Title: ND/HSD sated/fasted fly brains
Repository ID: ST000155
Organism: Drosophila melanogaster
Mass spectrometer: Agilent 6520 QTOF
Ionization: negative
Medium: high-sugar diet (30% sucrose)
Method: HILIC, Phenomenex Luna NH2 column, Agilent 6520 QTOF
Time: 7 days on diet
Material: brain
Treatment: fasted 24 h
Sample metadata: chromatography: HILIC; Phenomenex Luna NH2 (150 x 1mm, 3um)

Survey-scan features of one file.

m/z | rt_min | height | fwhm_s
129.091 | 2.53 | 1.1e3 | 24
409.310 | 2.53 | 1.1e3 | 9
179.078 | 2.53 | 6.7e2 | 6
1008.020 | 2.53 | 6.7e2 | 13
211.134 | 2.55 | 1.0e3 | 8
359.266 | 2.55 | 9.7e2 | 13
345.248 | 2.55 | 9.5e2 | 10
335.221 | 2.55 | 8.5e2 | 8
321.207 | 2.56 | 1.0e3 | 7
357.280 | 2.56 | 8.6e2 | 9
483.329 | 2.56 | 8.4e2 | 7
940.000 | 2.58 | 8.8e2 | 19
994.033 | 2.58 | 8.5e2 | 19
225.011 | 2.58 | 8.3e2 | 7
867.005 | 2.58 | 6.6e2 | 16
212.074 | 2.60 | 1.5e3 | 27
691.975 | 2.60 | 1.3e3 | 20
1031.978 | 2.60 | 9.8e2 | 8
158.123 | 2.60 | 8.6e2 | 16
706.994 | 2.60 | 7.7e2 | 28
878.554 | 2.60 | 7.1e2 | 9
998.019 | 2.60 | 6.6e2 | 23
854.555 | 2.60 | 6.6e2 | 10
697.479 | 2.61 | 1.8e3 | 8
848.606 | 2.61 | 1.5e3 | 10
671.463 | 2.61 | 1.5e3 | 9
969.001 | 2.61 | 1.5e3 | 14
756.555 | 2.61 | 1.2e3 | 6
236.174 | 2.61 | 1.1e3 | 9
723.492 | 2.61 | 7.4e2 | 13
725.510 | 2.61 | 7.3e2 | 6
838.558 | 2.63 | 1.9e3 | 5
812.544 | 2.63 | 1.5e3 | 7
762.527 | 2.63 | 1.5e3 | 6
766.520 | 2.63 | 1.4e3 | 10
388.270 | 2.63 | 1.4e3 | 14
804.572 | 2.63 | 1.3e3 | 7
768.538 | 2.63 | 1.0e3 | 10
802.563 | 2.63 | 9.9e2 | 6
183.149 | 2.63 | 9.8e2 | 13
